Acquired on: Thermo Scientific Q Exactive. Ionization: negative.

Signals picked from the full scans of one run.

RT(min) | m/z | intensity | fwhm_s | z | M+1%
15.35 | 562.970 | 3.2e5 | 2 | - | -
15.35 | 817.006 | 3.1e5 | 5 | - | -
15.35 | 846.529 | 2.5e5 | 3 | - | -
15.35 | 715.641 | 1.1e5 | 2 | - | -
15.36 | 664.982 | 3.1e5 | 5 | - | -
15.36 | 779.958 | 3.0e5 | 2 | - | -
15.36 | 918.978 | 2.9e5 | 3 | - | -
15.36 | 705.981 | 1.4e5 | 4 | - | -
15.36 | 313.103 | 7.6e5 | 6 | - | -
15.36 | 735.004 | 3.9e5 | 2 | - | -
15.36 | 668.975 | 3.7e5 | 3 | - | -
15.37 | 469.354 | 7.2e5 | 2 | - | -
15.37 | 551.439 | 5.1e5 | 2 | - | -
15.37 | 821.503 | 4.0e5 | 2 | - | -
15.37 | 633.537 | 3.4e5 | 3 | - | -
15.37 | 844.962 | 3.0e5 | 3 | - | -
15.37 | 879.960 | 2.3e5 | 3 | - | -
15.37 | 616.997 | 1.4e5 | 2 | - | -
15.37 | 623.982 | 1.3e5 | 2 | - | -
15.37 | 604.473 | 1.2e5 | 4 | - | -
15.38 | 590.966 | 4.3e5 | 7 | - | -
15.38 | 524.994 | 3.6e5 | 7 | - | -
15.38 | 710.480 | 2.5e5 | 2 | - | -
15.38 | 582.978 | 2.3e5 | 3 | - | -
15.38 | 386.788 | 9.5e5 | 2 | - | -
15.38 | 603.971 | 4.9e5 | 5 | - | -
15.38 | 322.995 | 4.8e5 | 5 | - | -
15.38 | 926.964 | 3.8e5 | 5 | - | -
15.38 | 791.981 | 3.6e5 | 3 | - | -
15.38 | 645.475 | 3.2e5 | 1 | - | -
15.38 | 762.959 | 2.7e5 | 5 | - | -
15.38 | 550.627 | 2.6e5 | 2 | - | -
15.38 | 746.985 | 2.5e5 | 3 | - | -
15.38 | 553.987 | 2.5e5 | 4 | - | -
15.38 | 472.003 | 2.2e5 | 3 | - | -
15.38 | 735.506 | 2.1e5 | 2 | - | -
15.38 | 910.991 | 2.1e5 | 2 | - | -
15.38 | 471.007 | 1.9e5 | 4 | - | -
15.39 | 118.969 | 6.7e5 | 6 | - | -
15.39 | 739.500 | 4.2e5 | 2 | - | -
15.39 | 428.066 | 2.2e5 | 2 | - | -
15.39 | 653.002 | 2.2e5 | 3 | - | -
15.39 | 576.997 | 2.1e5 | 5 | - | -
15.39 | 672.969 | 5.7e5 | 3 | - | -
15.39 | 709.977 | 4.0e5 | 5 | - | -
15.39 | 860.994 | 2.9e5 | 2 | - | -
15.40 | 360.989 | 7.5e5 | 10 | - | -
15.40 | 632.951 | 7.2e5 | 6 | - | -
15.40 | 754.973 | 5.0e5 | 5 | - | -
15.40 | 469.346 | 3.6e5 | 3 | - | -
15.40 | 856.975 | 2.1e5 | 4 | - | -
15.40 | 551.439 | 1.9e5 | 3 | - | -
15.40 | 550.948 | 6.3e5 | 8 | - | -
15.40 | 532.981 | 5.6e5 | 7 | - | -
15.40 | 508.963 | 3.6e5 | 5 | - | -
15.40 | 157.994 | 2.9e5 | 39 | - | -
15.40 | 627.975 | 2.3e5 | 4 | - | -
15.40 | 787.987 | 1.9e5 | 1 | - | -
15.41 | 442.992 | 5.8e5 | 6 | - | -
15.41 | 94.980 | 4.4e5 | 4 | - | -
15.41 | 696.988 | 4.2e5 | 7 | - | -
15.41 | 82.003 | 4.0e5 | 3 | - | -
15.41 | 778.990 | 3.1e5 | 7 | - | -
15.41 | 750.978 | 2.6e5 | 6 | - | -
15.41 | 544.940 | 2.1e5 | 8 | - | -
15.41 | 611.972 | 2.1e5 | 2 | - | -
15.41 | 626.943 | 1.8e5 | 2 | - | -
15.41 | 511.025 | 1.7e5 | 3 | - | -
15.41 | 614.985 | 5.3e5 | 6 | - | -
15.41 | 873.982 | 2.2e5 | 4 | - | -
15.41 | 417.321 | 2.0e5 | 8 | - | -
15.41 | 693.976 | 1.7e5 | 2 | - | -
15.42 | 429.022 | 3.0e5 | 2 | - | -
15.42 | 680.956 | 3.0e5 | 6 | - | -
15.42 | 521.968 | 2.4e5 | 3 | 2 | 41
15.42 | 158.988 | 4.8e5 | 50 | - | -
15.42 | 411.990 | 4.0e5 | 9 | 1 | 28
15.42 | 242.964 | 2.8e5 | 18 | - | -
15.42 | 594.988 | 2.2e5 | 2 | - | -
15.42 | 400.071 | 1.6e5 | 3 | - | -
15.43 | 121.014 | 3.8e5 | 3 | - | -
15.43 | 554.011 | 1.3e5 | 5 | - | -
15.43 | 468.945 | 5.3e5 | 7 | - | -
15.43 | 223.129 | 4.8e5 | 6 | - | -
15.43 | 87.045 | 2.1e5 | 2 | - | -
15.43 | 549.950 | 1.6e5 | 1 | - | -
15.43 | 740.975 | 1.4e5 | 2 | - | -
15.44 | 283.028 | 2.7e5 | 39 | - | -
15.44 | 670.906 | 1.8e5 | 4 | - | -
15.44 | 221.154 | 1.4e5 | 3 | - | -
15.44 | 264.015 | 7.3e5 | 18 | - | -
15.44 | 450.979 | 4.3e5 | 10 | - | -
15.44 | 201.020 | 4.2e5 | 9 | - | -
15.44 | 82.003 | 3.4e5 | 1 | - | -
15.44 | 426.960 | 2.6e5 | 9 | - | -
15.44 | 586.973 | 2.5e5 | 5 | - | -
15.44 | 115.076 | 2.3e5 | 152 | - | -
15.44 | 284.962 | 1.8e5 | 7 | - | -
15.44 | 375.178 | 1.8e5 | 7 | - | -
15.45 | 143.107 | 3.2e5 | 159 | - | -
15.45 | 261.978 | 2.8e5 | 18 | - | -
15.45 | 658.975 | 2.2e5 | 7 | - | -
15.45 | 180.976 | 1.8e5 | 21 | - | -
15.45 | 183.013 | 1.2e5 | 3 | - | -
15.45 | 307.997 | 2.9e5 | 6 | - | -
15.45 | 402.916 | 2.6e5 | 13 | - | -
15.45 | 96.938 | 2.5e5 | 6 | - | -
15.45 | 598.953 | 2.2e5 | 2 | - | -
15.45 | 588.903 | 1.8e5 | 2 | - | -
15.45 | 156.997 | 1.4e5 | 12 | - | -
15.45 | 203.032 | 1.1e5 | 5 | - | -
15.46 | 181.034 | 4.9e5 | 7 | - | -
15.46 | 368.976 | 4.8e5 | 10 | - | -
15.46 | 142.075 | 2.5e5 | 5 | - | -
15.46 | 318.068 | 2.5e5 | 4 | - | -
15.46 | 424.898 | 1.9e5 | 13 | - | -
15.46 | 366.964 | 1.4e5 | 4 | - | -
15.46 | 122.022 | 5.5e5 | 21 | - | -
15.46 | 118.975 | 1.9e5 | 4 | - | -
15.46 | 119.058 | 1.9e5 | 6 | - | -
15.46 | 117.001 | 1.8e5 | 5 | - | -
15.46 | 186.038 | 1.5e5 | 6 | - | -
15.47 | 258.047 | 1.6e5 | 7 | - | -
15.47 | 100.009 | 1.5e5 | 17 | - | -
15.47 | 160.962 | 1.4e5 | 5 | - | -
15.47 | 340.049 | 1.1e5 | 2 | - | -
15.47 | 171.102 | 1.1e5 | 6 | - | -
15.47 | 165.049 | 1.3e5 | 47 | - | -
15.48 | 236.065 | 7.7e5 | 5 | 1 | 7
15.48 | 380.934 | 4.3e5 | 19 | - | -
15.48 | 265.074 | 3.7e5 | 9 | - | -
15.48 | 225.994 | 3.1e5 | 7 | - | -
15.48 | 141.049 | 2.3e5 | 4 | - | -
15.48 | 267.090 | 2.2e5 | 6 | - | -
15.48 | 83.025 | 2.2e5 | 2 | - | -
15.48 | 506.900 | 1.9e5 | 9 | - | -
15.48 | 118.051 | 1.8e5 | 24 | - | -
15.48 | 344.958 | 1.7e5 | 8 | - | -
15.48 | 247.984 | 1.5e5 | 16 | - | -
15.48 | 566.921 | 1.2e5 | 5 | - | -
15.48 | 120.016 | 8.2e5 | 6 | 1 | 10
15.48 | 185.076 | 2.0e5 | 4 | - | -
15.48 | 101.006 | 2.0e5 | 6 | - | -
15.48 | 215.014 | 1.8e5 | 7 | - | -
15.48 | 484.918 | 1.7e5 | 8 | - | -
15.48 | 200.053 | 1.6e5 | 6 | - | -
15.49 | 197.048 | 4.4e5 | 7 | - | -
15.49 | 278.986 | 3.8e5 | 15 | - | -
15.49 | 137.027 | 2.7e5 | 9 | - | -
15.49 | 342.895 | 2.4e5 | 16 | - | -
15.49 | 222.030 | 1.8e5 | 4 | - | -
15.49 | 235.181 | 1.6e5 | 8 | - | -
15.49 | 544.939 | 1.6e5 | 2 | - | -
15.49 | 516.950 | 1.3e5 | 2 | - | -
15.49 | 180.037 | 5.8e5 | 8 | - | -
15.49 | 462.937 | 2.7e5 | 10 | - | -
15.49 | 352.212 | 2.0e5 | 5 | - | -
15.49 | 239.039 | 1.5e5 | 3 | - | -
15.50 | 171.139 | 2.3e5 | 154 | - | -
15.50 | 166.983 | 3.5e5 | 8 | - | -
15.50 | 329.987 | 2.1e5 | 6 | - | -
15.50 | 227.004 | 2.0e5 | 3 | - | -
15.50 | 93.045 | 1.5e5 | 6 | - | -
15.51 | 155.065 | 3.6e5 | 9 | - | -
15.51 | 110.072 | 1.2e5 | 6 | - | -
15.51 | 156.004 | 1.1e5 | 7 | - | -
15.51 | 286.973 | 3.6e5 | 17 | - | -
15.51 | 111.020 | 1.8e5 | 16 | - | -
15.51 | 118.976 | 1.6e5 | 6 | - | -
15.51 | 92.034 | 1.4e5 | 3 | - | -
15.51 | 233.154 | 1.1e5 | 2 | - | -
15.52 | 106.041 | 2.2e5 | 1 | - | -
15.52 | 258.986 | 1.5e5 | 19 | - | -
15.52 | 199.170 | 1.4e5 | 149 | - | -
15.52 | 224.999 | 1.1e5 | 2 | - | -
15.52 | 233.086 | 3.7e5 | 5 | - | -
15.52 | 97.000 | 3.0e5 | 2 | - | -
15.52 | 118.041 | 3.0e5 | 50 | - | -
15.52 | 149.055 | 2.9e5 | 53 | - | -
15.52 | 101.060 | 2.8e5 | 33 | - | -
15.52 | 527.969 | 2.7e5 | 48 | - | -
15.52 | 304.939 | 2.6e5 | 18 | - | -
15.52 | 324.083 | 1.2e5 | 3 | - | -
15.53 | 147.067 | 4.8e5 | 6 | 1 | 15
15.53 | 116.928 | 4.0e5 | 3 | - | -
15.53 | 179.976 | 2.9e5 | 25 | - | -
15.53 | 320.913 | 2.3e5 | 25 | - | -
15.53 | 113.024 | 1.1e5 | 2 | - | -
15.54 | 224.165 | 4.4e5 | 15 | - | -
15.54 | 304.852 | 2.5e5 | 4 | - | -
15.54 | 328.058 | 1.1e5 | 25 | - | -
15.54 | 352.945 | 1.1e5 | 3 | - | -
15.54 | 157.123 | 4.3e5 | 156 | - | -
15.54 | 118.969 | 3.2e5 | 11 | - | -
15.54 | 238.910 | 1.6e5 | 59 | - | -
15.54 | 95.025 | 1.5e5 | 21 | - | -
15.55 | 223.129 | 2.8e5 | 3 | - | -
15.55 | 142.075 | 1.4e5 | 3 | - | -
15.55 | 74.024 | 1.4e5 | 6 | - | -
15.55 | 106.041 | 1.2e5 | 3 | - | -
15.55 | 78.937 | 1.1e5 | 3 | - | -
15.56 | 260.892 | 2.0e5 | 33 | - | -
15.56 | 665.213 | 1.3e5 | 9 | - | -
15.58 | 96.939 | 3.2e5 | 10 | - | -
15.58 | 78.936 | 1.2e5 | 7 | - | -
15.59 | 130.060 | 2.0e5 | 70 | - | -
15.59 | 178.895 | 1.2e5 | 20 | - | -
15.59 | 82.003 | 1.5e5 | 3 | - | -
15.60 | 298.931 | 7.4e5 | 34 | - | -
15.60 | 365.031 | 1.1e5 | 8 | - | -
15.61 | 176.983 | 4.7e5 | 33 | - | -
15.61 | 73.029 | 4.6e5 | 5 | - | -
15.61 | 96.999 | 3.6e5 | 5 | - | -
15.61 | 98.974 | 2.2e5 | 13 | - | -
15.61 | 104.035 | 1.9e5 | 16 | - | -
15.61 | 262.954 | 1.7e5 | 19 | - | -
15.61 | 240.947 | 1.5e5 | 15 | - | -
15.61 | 78.981 | 1.4e5 | 2 | - | -
15.61 | 251.097 | 1.3e5 | 13 | - | -
15.61 | 179.048 | 1.2e5 | 11 | - | -
15.62 | 356.103 | 2.2e5 | 41 | - | -
15.62 | 162.940 | 1.3e5 | 5 | - | -
15.63 | 204.970 | 3.3e5 | 25 | - | -
15.63 | 222.914 | 2.6e5 | 6 | - | -
15.63 | 119.976 | 1.7e5 | 9 | - | -
15.63 | 263.475 | 1.2e5 | 10 | - | -
15.63 | 76.970 | 1.9e5 | 12 | - | -
15.63 | 223.124 | 1.8e5 | 7 | - | -
15.63 | 135.971 | 1.1e5 | 11 | - | -
15.64 | 129.092 | 1.6e5 | 151 | - | -
15.64 | 101.981 | 2.6e5 | 10 | - | -
15.65 | 83.025 | 5.9e5 | 10 | - | -
15.65 | 239.039 | 1.6e5 | 7 | - | -
15.65 | 276.949 | 1.5e5 | 26 | - | -
15.65 | 278.000 | 1.3e5 | 7 | - | -
15.65 | 115.040 | 3.9e5 | 27 | 1 | 4
15.66 | 164.021 | 1.4e5 | 21 | - | -
15.66 | 115.920 | 1.3e5 | 8 | - | -
15.66 | 282.111 | 1.3e5 | 27 | - | -
15.67 | 196.994 | 7.8e5 | 15 | - | -
15.67 | 236.952 | 5.1e5 | 7 | - | -
15.67 | 85.999 | 3.7e5 | 11 | - | -
15.67 | 172.957 | 7.5e5 | 12 | - | -
15.67 | 105.989 | 5.8e5 | 2 | - | -
15.67 | 138.020 | 4.0e5 | 17 | - | -
15.67 | 117.928 | 3.8e5 | 6 | - | -
15.68 | 116.972 | 4.7e5 | 3 | - | -
15.68 | 305.068 | 2.1e5 | 41 | 2 | 26
15.68 | 173.957 | 1.1e5 | 5 | - | -
15.69 | 154.947 | 4.1e5 | 10 | - | -
15.69 | 156.997 | 1.7e5 | 9 | - | -
15.69 | 235.953 | 1.4e5 | 8 | - | -
15.69 | 633.126 | 1.2e5 | 38 | - | -
15.69 | 73.029 | 4.4e5 | 2 | - | -
15.69 | 96.976 | 2.8e5 | 6 | - | -
15.69 | 95.980 | 1.6e5 | 9 | - | -
15.70 | 98.024 | 3.2e5 | 9 | - | -
15.70 | 76.970 | 2.8e5 | 5 | - | -
15.70 | 232.979 | 1.6e5 | 11 | - | -
15.70 | 99.926 | 2.2e5 | 10 | - | -
15.71 | 255.232 | 3.8e5 | 53 | - | -
15.71 | 85.999 | 3.8e5 | 2 | - | -
15.71 | 89.024 | 3.5e5 | 22 | - | -
15.71 | 98.974 | 2.3e5 | 5 | - | -
15.71 | 114.934 | 2.1e5 | 9 | - | -
15.72 | 116.071 | 6.6e5 | 4 | - | -
15.72 | 194.905 | 6.5e5 | 15 | - | -
15.72 | 135.045 | 1.9e5 | 137 | - | -
15.72 | 82.003 | 1.3e5 | 6 | - | -
15.72 | 105.989 | 6.6e5 | 3 | - | -
15.72 | 85.999 | 3.9e5 | 1 | - | -
15.72 | 76.970 | 2.2e5 | 13 | - | -
15.72 | 195.905 | 1.1e5 | 13 | - | -
15.73 | 73.029 | 4.7e5 | 5 | - | -
15.73 | 283.264 | 1.5e5 | 31 | - | -
15.73 | 116.972 | 3.9e5 | 3 | - | -
15.74 | 158.939 | 5.9e5 | 15 | - | -
15.74 | 82.003 | 1.3e5 | 2 | - | -
15.75 | 98.024 | 3.2e5 | 2 | - | -
15.76 | 85.999 | 4.0e5 | 2 | - | -
15.76 | 97.000 | 3.8e5 | 5 | - | -
15.76 | 98.974 | 2.4e5 | 4 | - | -
15.76 | 78.981 | 1.3e5 | 6 | - | -
15.76 | 131.034 | 1.2e5 | 47 | - | -
15.76 | 116.071 | 6.5e5 | 3 | - | -
15.76 | 96.938 | 3.1e5 | 5 | - | -
15.76 | 104.035 | 1.2e5 | 26 | - | -
15.77 | 78.936 | 1.4e5 | 1 | - | -
15.77 | 116.972 | 4.1e5 | 2 | - | -
15.77 | 96.939 | 3.8e5 | 7 | - | -
15.78 | 186.103 | 1.1e5 | 45 | - | -
15.78 | 97.000 | 3.7e5 | 3 | - | -
15.79 | 85.999 | 4.2e5 | 7 | - | -
15.81 | 83.025 | 6.1e5 | 3 | - | -
15.81 | 116.972 | 3.2e5 | 4 | - | -
15.83 | 97.000 | 3.9e5 | 2 | - | -
15.83 | 78.981 | 1.4e5 | 3 | - | -
15.83 | 82.003 | 1.1e5 | 9 | - | -
15.85 | 105.989 | 7.8e5 | 18 | - | -
15.85 | 306.076 | 3.7e5 | 147 | - | -
15.86 | 117.019 | 1.4e5 | 125 | - | -
15.87 | 138.020 | 4.3e5 | 4 | - | -
15.87 | 89.024 | 3.5e5 | 6 | - | -
15.87 | 116.972 | 3.4e5 | 1 | - | -
15.88 | 96.938 | 3.9e5 | 3 | - | -
15.88 | 78.936 | 1.4e5 | 5 | - | -
15.89 | 73.029 | 4.8e5 | 8 | - | -
15.89 | 85.999 | 3.9e5 | 1 | - | -
15.91 | 134.895 | 1.8e5 | 5 | - | -
15.92 | 85.999 | 3.3e5 | 6 | - | -
15.93 | 293.175 | 6.9e5 | 143 | - | -
15.94 | 73.029 | 4.5e5 | 123 | - | -
15.95 | 294.179 | 1.4e5 | 140 | - | -
15.95 | 233.086 | 1.1e5 | 12 | - | -
15.96 | 96.999 | 3.3e5 | 2 | - | -
15.97 | 96.939 | 4.0e5 | 5 | - | -
15.97 | 78.937 | 1.4e5 | 5 | - | -
15.98 | 97.000 | 4.1e5 | 2 | - | -
15.98 | 89.024 | 3.6e5 | 4 | - | -
15.99 | 96.999 | 3.2e5 | 2 | - | -
16.01 | 96.938 | 4.0e5 | 3 | - | -
16.01 | 85.999 | 2.3e5 | 7 | - | -
16.01 | 78.936 | 1.4e5 | 6 | - | -
16.04 | 116.972 | 2.0e5 | 10 | - | -
16.07 | 611.144 | 3.5e5 | 43 | 1 | 29
16.07 | 426.021 | 2.2e5 | 53 | 1 | 14
16.10 | 156.997 | 1.2e5 | 6 | - | -
16.13 | 89.024 | 3.6e5 | 8 | - | -
16.15 | 505.987 | 8.2e5 | 47 | - | -
16.16 | 140.964 | 9.2e5 | 4 | - | -
16.16 | 217.002 | 1.5e5 | 135 | - | -
16.17 | 96.999 | 2.3e5 | 1 | - | -
16.19 | 97.000 | 5.1e5 | 5 | - | -
16.19 | 85.999 | 2.8e5 | 7 | - | -
16.19 | 116.972 | 1.5e5 | 18 | - | -
16.19 | 236.952 | 1.4e5 | 17 | - | -
16.19 | 506.991 | 1.1e5 | 33 | - | -
16.21 | 138.019 | 4.0e5 | 22 | - | -
16.23 | 89.024 | 3.6e5 | 6 | - | -
16.23 | 141.070 | 8.0e5 | 6 | - | -
16.23 | 97.000 | 5.9e5 | 4 | - | -
16.25 | 78.937 | 2.0e5 | 12 | - | -
16.26 | 96.939 | 5.8e5 | 7 | - | -
16.26 | 85.999 | 2.7e5 | 2 | - | -
16.26 | 238.981 | 1.3e5 | 48 | - | -
16.26 | 482.960 | 1.2e5 | 32 | - | -
16.27 | 336.887 | 3.1e5 | 61 | - | -
16.27 | 202.026 | 2.1e5 | 123 | 1 | 18
16.27 | 85.999 | 2.4e5 | 5 | - | -
16.27 | 278.000 | 1.1e5 | 13 | - | -
16.28 | 98.024 | 3.9e5 | 102 | - | -
16.28 | 78.982 | 2.0e5 | 5 | - | -
16.29 | 198.917 | 3.8e5 | 44 | - | -
16.29 | 168.043 | 2.9e5 | 61 | - | -
16.29 | 442.016 | 1.3e5 | 57 | - | -
16.30 | 242.079 | 5.0e5 | 65 | - | -
16.30 | 195.050 | 1.4e5 | 31 | - | -
16.30 | 80.963 | 1.2e5 | 48 | - | -
16.30 | 89.024 | 3.6e5 | 4 | - | -
16.31 | 115.003 | 1.9e5 | 55 | - | -
16.32 | 141.072 | 5.7e5 | 3 | - | -
16.32 | 521.982 | 2.3e5 | 28 | - | -
16.32 | 191.105 | 1.8e5 | 6 | - | -
16.32 | 176.935 | 9.1e5 | 43 | - | -
16.32 | 89.024 | 3.8e5 | 1 | - | -
16.34 | 141.070 | 6.8e5 | 6 | - | -
16.36 | 116.071 | 7.1e5 | 131 | - | -
16.36 | 314.905 | 3.8e5 | 45 | - | -
16.36 | 92.975 | 2.5e5 | 141 | - | -
16.36 | 358.869 | 1.2e5 | 30 | - | -
16.36 | 140.963 | 6.2e5 | 5 | - | -
16.36 | 96.939 | 5.9e5 | 4 | - | -
16.36 | 101.024 | 2.7e5 | 66 | - | -
16.36 | 434.863 | 1.4e5 | 46 | - | -
16.36 | 103.040 | 1.1e5 | 133 | - | -
16.37 | 190.934 | 2.5e5 | 4 | - | -
16.37 | 456.846 | 1.4e5 | 44 | - | -
16.38 | 98.974 | 3.6e5 | 54 | - | -
16.38 | 85.999 | 2.2e5 | 5 | - | -
16.38 | 166.014 | 1.7e5 | 40 | - | -
16.39 | 87.008 | 2.5e5 | 12 | - | -
16.39 | 158.925 | 1.3e5 | 35 | - | -
16.39 | 201.071 | 1.2e5 | 40 | - | -
16.41 | 129.019 | 1.8e5 | 10 | - | -
16.42 | 78.936 | 2.1e5 | 14 | - | -
16.44 | 97.000 | 5.3e5 | 2 | - | -
16.44 | 191.106 | 2.6e5 | 2 | - | -
16.44 | 111.020 | 1.9e5 | 134 | - | -
16.44 | 85.029 | 1.6e5 | 24 | - | -
16.45 | 96.999 | 3.7e5 | 4 | - | -
16.46 | 141.070 | 5.4e5 | 5 | - | -
16.46 | 89.024 | 4.0e5 | 11 | - | -
16.46 | 87.008 | 2.9e5 | 3 | - | -
16.46 | 96.939 | 5.9e5 | 5 | - | -
16.46 | 147.029 | 1.8e5 | 33 | - | -
16.47 | 97.000 | 5.8e5 | 8 | - | -
16.47 | 112.012 | 1.5e5 | 30 | - | -
16.47 | 191.103 | 3.0e5 | 4 | - | -
16.49 | 193.023 | 3.1e5 | 34 | - | -
16.49 | 129.019 | 1.9e5 | 5 | - | -
